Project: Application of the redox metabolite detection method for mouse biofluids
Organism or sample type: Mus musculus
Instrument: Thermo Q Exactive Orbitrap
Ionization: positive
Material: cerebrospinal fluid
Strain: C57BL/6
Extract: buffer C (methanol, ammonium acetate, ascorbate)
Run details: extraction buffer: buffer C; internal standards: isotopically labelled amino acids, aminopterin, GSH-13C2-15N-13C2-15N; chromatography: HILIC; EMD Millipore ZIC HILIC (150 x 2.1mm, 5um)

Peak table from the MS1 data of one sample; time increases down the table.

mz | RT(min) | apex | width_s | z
101.071 | 11.86 | 2.4e4 | 26 | -
445.120 | 11.86 | 2.2e4 | 20 | -
127.112 | 11.86 | 1.9e4 | 13 | -
262.887 | 11.90 | 1.2e5 | 15 | -
260.001 | 11.90 | 6.0e4 | 18 | -
202.997 | 11.90 | 4.6e4 | 13 | -
240.956 | 11.90 | 4.3e4 | 11 | -
493.093 | 11.90 | 3.9e4 | 11 | -
180.894 | 11.90 | 3.6e4 | 11 | -
357.282 | 11.90 | 3.5e4 | 11 | -
475.083 | 11.90 | 3.5e4 | 39 | -
409.183 | 11.90 | 3.4e4 | 105 | -
284.869 | 11.90 | 3.3e4 | 13 | -
358.980 | 11.90 | 3.3e4 | 81 | -
206.067 | 11.90 | 3.1e4 | 59 | -
239.922 | 11.90 | 3.1e4 | 11 | -
138.055 | 11.90 | 2.9e4 | 13 | -
415.211 | 11.90 | 2.9e4 | 26 | -
225.196 | 11.90 | 2.7e4 | 37 | -
621.163 | 11.90 | 2.7e4 | 13 | -
178.131 | 11.90 | 2.7e4 | 9 | -
198.001 | 11.90 | 2.6e4 | 13 | -
236.985 | 11.90 | 2.5e4 | 9 | -
137.046 | 11.90 | 2.5e4 | 15 | -
207.061 | 11.90 | 2.4e4 | 9 | -
122.060 | 11.90 | 2.3e4 | 11 | -
189.123 | 11.90 | 2.1e4 | 9 | -
231.097 | 11.93 | 1.1e5 | 7 | -
203.103 | 11.93 | 8.8e4 | 7 | -
389.032 | 11.93 | 6.7e4 | 18 | -
247.092 | 11.93 | 5.4e4 | 11 | -
224.979 | 11.93 | 4.8e4 | 13 | -
340.267 | 11.93 | 3.6e4 | 20 | -
117.102 | 11.93 | 3.3e4 | 9 | -
437.345 | 11.93 | 3.1e4 | 68 | -
237.169 | 11.93 | 3.0e4 | 11 | -
387.084 | 11.93 | 2.7e4 | 9 | -
120.089 | 11.93 | 2.5e4 | 18 | -
332.005 | 11.93 | 2.4e4 | 13 | -
612.181 | 11.93 | 2.4e4 | 15 | -
327.252 | 11.93 | 2.3e4 | 13 | -
208.191 | 11.93 | 2.2e4 | 15 | -
139.087 | 11.93 | 2.0e4 | 13 | -
401.103 | 11.97 | 5.8e4 | 18 | -
209.153 | 11.97 | 3.5e4 | 131 | -
223.945 | 11.97 | 2.5e4 | 9 | -
180.044 | 11.97 | 2.4e4 | 20 | -
125.096 | 11.97 | 2.4e4 | 28 | -
408.062 | 12.01 | 5.2e4 | 18 | -
314.147 | 12.01 | 2.1e4 | 9 | -
685.201 | 12.01 | 1.9e4 | 9 | -
203.150 | 12.04 | 1.4e5 | 22 | -
139.018 | 12.04 | 1.2e5 | 53 | -
297.057 | 12.04 | 5.2e4 | 33 | -
156.077 | 12.04 | 4.8e4 | 64 | -
215.016 | 12.04 | 3.6e4 | 11 | -
165.100 | 12.04 | 3.6e4 | 20 | -
329.059 | 12.04 | 2.8e4 | 11 | -
122.096 | 12.04 | 2.6e4 | 50 | -
234.149 | 12.04 | 2.5e4 | 9 | -
385.080 | 12.04 | 2.5e4 | 13 | -
210.061 | 12.04 | 2.3e4 | 11 | -
157.086 | 12.04 | 2.2e4 | 13 | -
128.071 | 12.04 | 2.1e4 | 11 | -
251.046 | 12.04 | 2.1e4 | 18 | -
363.067 | 12.08 | 6.9e4 | 18 | -
246.001 | 12.08 | 3.4e4 | 31 | -
124.041 | 12.08 | 3.0e4 | 22 | -
256.030 | 12.08 | 2.9e4 | 11 | -
255.008 | 12.08 | 2.9e4 | 13 | -
154.086 | 12.08 | 2.7e4 | 68 | -
428.041 | 12.08 | 2.6e4 | 9 | -
304.299 | 12.08 | 2.0e4 | 15 | -
220.133 | 12.08 | 2.0e4 | 13 | -
157.097 | 12.08 | 1.9e4 | 9 | -
149.071 | 12.08 | 1.9e4 | 13 | -
236.998 | 12.12 | 4.9e4 | 26 | -
236.222 | 12.12 | 3.5e4 | 68 | -
278.012 | 12.12 | 3.3e4 | 15 | -
385.048 | 12.12 | 3.0e4 | 11 | -
374.062 | 12.12 | 3.0e4 | 44 | -
356.082 | 12.12 | 2.9e4 | 11 | -
222.112 | 12.12 | 2.3e4 | 11 | -
220.925 | 12.12 | 2.0e4 | 9 | -
132.077 | 12.15 | 1.2e5 | 9 | -
208.093 | 12.15 | 1.0e5 | 26 | -
247.092 | 12.15 | 9.8e4 | 9 | -
180.087 | 12.15 | 9.3e4 | 61 | -
221.003 | 12.15 | 6.8e4 | 28 | -
166.071 | 12.15 | 6.8e4 | 7 | -
173.092 | 12.15 | 5.0e4 | 7 | -
144.066 | 12.15 | 5.0e4 | 57 | -
192.050 | 12.15 | 3.3e4 | 9 | -
72.081 | 12.15 | 3.2e4 | 72 | -
172.097 | 12.15 | 2.8e4 | 57 | -
107.070 | 12.15 | 2.7e4 | 11 | -
125.096 | 12.15 | 2.7e4 | 46 | -
138.091 | 12.15 | 2.4e4 | 11 | -
250.051 | 12.15 | 2.4e4 | 24 | -
174.040 | 12.15 | 2.3e4 | 9 | -
75.093 | 12.15 | 2.2e4 | 20 | -
126.066 | 12.15 | 2.2e4 | 11 | -
123.080 | 12.15 | 2.1e4 | 13 | -
214.032 | 12.15 | 2.0e4 | 15 | -
142.948 | 12.19 | 7.4e4 | 118 | -
232.042 | 12.19 | 3.5e4 | 18 | -
327.078 | 12.19 | 2.6e4 | 9 | -
394.352 | 12.19 | 2.4e4 | 18 | -
223.063 | 12.19 | 2.3e4 | 20 | -
106.086 | 12.19 | 2.2e4 | 18 | -
169.086 | 12.19 | 2.1e4 | 18 | -
139.018 | 12.22 | 1.1e5 | 28 | -
461.103 | 12.22 | 8.5e4 | 20 | 1
292.988 | 12.22 | 5.1e4 | 15 | -
124.041 | 12.22 | 3.6e4 | 13 | -
501.096 | 12.22 | 3.5e4 | 13 | -
359.079 | 12.22 | 3.5e4 | 13 | -
111.055 | 12.22 | 2.9e4 | 22 | -
266.050 | 12.22 | 2.9e4 | 9 | -
362.082 | 12.22 | 2.7e4 | 13 | -
109.101 | 12.22 | 2.5e4 | 20 | -
141.139 | 12.22 | 2.3e4 | 28 | -
406.059 | 12.26 | 8.5e4 | 61 | -
322.295 | 12.26 | 3.6e4 | 18 | -
160.181 | 12.26 | 3.4e4 | 44 | -
117.102 | 12.26 | 3.0e4 | 20 | -
126.055 | 12.26 | 2.6e4 | 59 | -
129.102 | 12.26 | 2.6e4 | 18 | -
127.112 | 12.26 | 2.4e4 | 9 | -
208.191 | 12.26 | 2.3e4 | 26 | -
305.268 | 12.26 | 2.2e4 | 35 | -
181.122 | 12.26 | 2.2e4 | 22 | -
456.121 | 12.26 | 2.1e4 | 9 | -
152.071 | 12.26 | 2.1e4 | 9 | -
139.087 | 12.26 | 2.0e4 | 24 | -
434.140 | 12.30 | 5.1e4 | 13 | -
320.061 | 12.30 | 3.9e4 | 18 | -
428.041 | 12.30 | 3.5e4 | 15 | -
125.107 | 12.30 | 3.0e4 | 53 | -
261.120 | 12.30 | 2.9e4 | 31 | -
198.112 | 12.30 | 2.7e4 | 13 | -
375.223 | 12.30 | 2.5e4 | 9 | -
535.264 | 12.30 | 2.5e4 | 22 | -
158.118 | 12.30 | 2.5e4 | 11 | -
211.169 | 12.30 | 2.4e4 | 11 | -
405.299 | 12.30 | 2.2e4 | 18 | -
218.988 | 12.33 | 4.9e4 | 15 | -
143.081 | 12.33 | 3.3e4 | 11 | -
129.066 | 12.33 | 3.1e4 | 42 | -
220.925 | 12.33 | 2.4e4 | 11 | -
537.131 | 12.33 | 2.2e4 | 24 | -
236.113 | 12.33 | 2.0e4 | 11 | -
140.082 | 12.33 | 1.9e4 | 9 | -
234.077 | 12.37 | 8.0e4 | 156 | -
74.098 | 12.37 | 7.2e4 | 28 | -
244.129 | 12.37 | 2.8e4 | 59 | -
116.107 | 12.37 | 2.7e4 | 59 | -
304.299 | 12.37 | 2.7e4 | 13 | -
238.180 | 12.37 | 2.3e4 | 24 | -
143.118 | 12.37 | 2.3e4 | 9 | -
493.349 | 12.37 | 2.1e4 | 15 | -
140.118 | 12.37 | 2.0e4 | 15 | -
141.051 | 12.41 | 8.6e4 | 573 | -
523.104 | 12.41 | 4.6e4 | 18 | -
196.980 | 12.41 | 2.7e4 | 13 | -
327.252 | 12.41 | 2.6e4 | 9 | -
170.117 | 12.41 | 2.5e4 | 20 | -
168.138 | 12.41 | 1.9e4 | 15 | -
124.040 | 12.44 | 3.3e4 | 68 | -
158.118 | 12.44 | 2.7e4 | 11 | -
380.336 | 12.44 | 2.4e4 | 9 | -
118.068 | 12.44 | 2.3e4 | 33 | -
277.179 | 12.44 | 2.0e4 | 13 | -
203.223 | 12.44 | 1.9e4 | 31 | -
321.045 | 12.48 | 4.4e4 | 26 | -
421.321 | 12.48 | 3.8e4 | 173 | -
142.086 | 12.48 | 2.8e4 | 22 | -
464.143 | 12.48 | 2.7e4 | 20 | -
217.950 | 12.48 | 2.7e4 | 20 | -
312.167 | 12.48 | 2.6e4 | 24 | -
126.103 | 12.48 | 2.3e4 | 22 | -
127.075 | 12.48 | 2.2e4 | 9 | -
297.960 | 12.48 | 2.0e4 | 11 | -
226.936 | 12.48 | 2.0e4 | 9 | -
298.187 | 12.52 | 7.9e4 | 20 | -
178.123 | 12.52 | 2.7e4 | 55 | -
178.131 | 12.52 | 2.5e4 | 18 | -
162.099 | 12.52 | 2.4e4 | 15 | -
244.932 | 12.52 | 2.4e4 | 15 | -
186.912 | 12.52 | 2.4e4 | 24 | -
235.154 | 12.52 | 2.2e4 | 9 | -
253.179 | 12.55 | 2.8e4 | 26 | -
251.046 | 12.55 | 2.5e4 | 31 | -
136.112 | 12.55 | 2.2e4 | 11 | -
268.893 | 12.55 | 2.1e4 | 18 | -
164.128 | 12.59 | 5.7e4 | 44 | -
232.169 | 12.59 | 3.5e4 | 116 | -
685.201 | 12.59 | 2.4e4 | 13 | -
186.185 | 12.59 | 2.3e4 | 39 | -
123.080 | 12.59 | 2.2e4 | 18 | -
